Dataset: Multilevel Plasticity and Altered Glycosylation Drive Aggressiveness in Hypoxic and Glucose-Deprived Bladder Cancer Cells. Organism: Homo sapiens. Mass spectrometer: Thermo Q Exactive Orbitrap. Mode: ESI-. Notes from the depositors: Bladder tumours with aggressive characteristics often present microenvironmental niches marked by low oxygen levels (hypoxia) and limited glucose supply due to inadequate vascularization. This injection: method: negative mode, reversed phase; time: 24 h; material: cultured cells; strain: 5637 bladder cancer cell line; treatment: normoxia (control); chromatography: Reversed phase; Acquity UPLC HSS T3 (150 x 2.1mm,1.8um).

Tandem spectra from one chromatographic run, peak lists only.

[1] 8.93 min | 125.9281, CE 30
57.9742(8) / 68.0421(7) / 71.9534(7) / 125.9283(100)

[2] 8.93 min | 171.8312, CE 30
61.9873(19) / 99.9249(12) / 114.8506(9) / 115.9203(12) / 127.8806(8) / 129.8568(9) /
134.8645(100) / 136.8619(94) / 154.9465(64) / 165.1836(13) / 171.8313(12)

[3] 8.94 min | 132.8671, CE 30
51.0163(1) / 61.9871(7) / 62.9842(1) / 63.9914(7) / 68.9946(100) / 90.9877(1) /
112.9847(34) / 115.9198(18) / 132.8672(65)

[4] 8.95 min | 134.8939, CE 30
79.1022(3) / 83.0515(3) / 98.0602(4) / 134.8940(100)

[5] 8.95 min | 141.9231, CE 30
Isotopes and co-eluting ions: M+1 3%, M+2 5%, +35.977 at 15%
99.9248(100) / 100.9249(7) / 107.0693(3) / 109.9325(6) / 111.1456(4) / 113.9250(5) /
141.9234(5)

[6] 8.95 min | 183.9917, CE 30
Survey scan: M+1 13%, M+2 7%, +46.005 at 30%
61.9870(23) / 68.9946(100) / 69.9979(28) / 90.0090(5) / 112.9846(87) / 113.9881(88) /
133.0561(6) / 165.1894(12)

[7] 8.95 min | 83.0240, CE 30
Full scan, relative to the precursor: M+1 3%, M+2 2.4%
53.0149(3) / 75.0654(3) / 83.0239(100)

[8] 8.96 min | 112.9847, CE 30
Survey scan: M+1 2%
68.9945(100) / 112.9845(2)

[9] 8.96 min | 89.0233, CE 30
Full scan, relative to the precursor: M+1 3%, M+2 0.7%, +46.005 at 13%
50.9854(3) / 54.0308(3) / 58.8597(3) / 63.5472(3) / 89.0234(100)

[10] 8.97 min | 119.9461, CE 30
61.9872(100) / 65.0521(2) / 102.9222(3)

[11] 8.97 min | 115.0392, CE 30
57.9953(6) / 59.0126(9) / 68.9944(29) / 71.0126(8) / 71.0491(64) / 97.9304(20) /
99.9248(100) / 102.9878(15)

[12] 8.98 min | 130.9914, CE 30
61.9872(100) / 130.9919(2)

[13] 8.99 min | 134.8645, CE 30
61.9872(3) / 64.9497(2) / 67.9328(2) / 79.0792(2) / 83.1139(2) / 92.0245(2) /
108.1083(2) / 134.8648(100)

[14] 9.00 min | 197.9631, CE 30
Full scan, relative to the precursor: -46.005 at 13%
50.0687(5) / 61.9872(100) / 65.0227(5) / 68.9946(9) / 103.9756(53) / 112.9850(37) /
136.8619(5) / 160.8410(6) / 162.8392(11) / 165.2088(10)

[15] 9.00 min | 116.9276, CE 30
59.0126(1) / 66.0086(5) / 73.0282(1) / 90.0086(2) / 99.9248(25) / 100.9248(3) /
116.9276(100)

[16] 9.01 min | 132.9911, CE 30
58.9703(1) / 61.9872(4) / 63.9913(7) / 64.0366(1) / 68.9588(1) / 68.9945(100) /
104.0182(1) / 106.0404(1) / 112.9847(30) / 115.9199(15)

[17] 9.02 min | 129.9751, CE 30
61.9872(100)

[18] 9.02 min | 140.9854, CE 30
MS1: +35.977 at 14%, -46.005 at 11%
68.9970(5) / 77.4839(5) / 99.9248(100) / 120.4328(5)

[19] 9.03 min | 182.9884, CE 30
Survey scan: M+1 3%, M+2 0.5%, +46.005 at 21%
68.9946(61) / 112.9847(100)

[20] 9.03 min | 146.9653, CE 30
61.9872(100)

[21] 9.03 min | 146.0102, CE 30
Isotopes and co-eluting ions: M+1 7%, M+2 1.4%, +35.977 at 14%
61.9871(100) / 146.0107(1)

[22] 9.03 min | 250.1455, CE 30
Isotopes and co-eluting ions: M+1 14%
67.8956(2) / 68.9943(12) / 75.8810(2) / 112.9848(22) / 164.0037(2) / 165.2005(4) /
250.1455(100)

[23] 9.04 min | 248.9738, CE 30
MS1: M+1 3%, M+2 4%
51.0005(9) / 88.9446(11) / 111.8839(11) / 112.9843(27) / 165.1760(14) / 165.2059(20) /
205.1600(100) / 248.9741(27)

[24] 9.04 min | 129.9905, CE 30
61.9871(100)

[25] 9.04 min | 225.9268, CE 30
61.9872(100) / 104.9307(7) / 165.2036(15) / 225.9269(9)

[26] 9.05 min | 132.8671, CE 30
61.9870(9) / 63.9912(3) / 68.9945(100) / 112.9847(41) / 115.9197(18) / 132.8671(73)

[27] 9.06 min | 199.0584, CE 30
57.9743(14) / 61.9871(100) / 121.8359(2) / 136.8621(4) / 165.1581(2) / 165.2036(5) /
170.8080(3)

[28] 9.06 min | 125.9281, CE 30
57.9745(8) / 77.9231(7) / 125.9282(100)

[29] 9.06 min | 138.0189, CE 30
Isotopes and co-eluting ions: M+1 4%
61.9870(7) / 75.0216(6) / 96.9590(28) / 100.0221(7) / 106.8837(6) / 108.0207(59) /
110.9258(7) / 124.0262(6) / 138.0189(100)

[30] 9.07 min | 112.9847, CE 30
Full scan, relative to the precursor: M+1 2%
68.9945(100) / 112.9849(4)

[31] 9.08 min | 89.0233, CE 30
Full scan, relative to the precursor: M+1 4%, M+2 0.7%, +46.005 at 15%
56.2965(3) / 58.0368(3) / 87.0077(3) / 89.0233(100)

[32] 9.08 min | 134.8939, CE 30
53.9119(2) / 54.0733(2) / 65.0132(3) / 99.9249(5) / 134.8939(100)

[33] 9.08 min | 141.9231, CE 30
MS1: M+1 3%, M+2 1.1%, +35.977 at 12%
99.9248(100) / 100.9248(5) / 109.9330(8) / 141.9231(6)

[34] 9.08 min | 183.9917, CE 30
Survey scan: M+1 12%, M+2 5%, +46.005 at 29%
53.0010(5) / 61.9871(32) / 68.9945(100) / 69.9978(23) / 87.9103(5) / 90.0087(12) /
106.8836(6) / 112.9847(91) / 113.9880(82) / 165.2036(8)

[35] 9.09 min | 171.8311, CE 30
61.9872(11) / 70.0851(7) / 85.8738(6) / 89.1074(7) / 99.9247(12) / 115.9200(11) /
134.8645(100) / 136.8622(95) / 154.9473(53) / 165.2113(12) / 171.8313(14)

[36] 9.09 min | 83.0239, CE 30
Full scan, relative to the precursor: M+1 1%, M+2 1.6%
51.0509(2) / 51.5294(2) / 65.3822(3) / 72.1422(3) / 83.0239(100)

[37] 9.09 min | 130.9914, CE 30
61.9872(100) / 130.9918(1)

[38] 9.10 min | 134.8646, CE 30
134.0467(3) / 134.8648(100) / 134.8940(85) / 135.0446(2)

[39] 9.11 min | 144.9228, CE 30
52.0697(3) / 80.9948(31) / 83.0494(4) / 99.0803(17) / 100.9322(7) / 101.0600(6) /
115.9199(100) / 116.9200(6) / 116.9276(5) / 126.9338(5)

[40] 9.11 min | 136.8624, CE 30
56.9818(5) / 93.0335(24) / 108.0208(9) / 109.0512(35) / 136.8621(100)
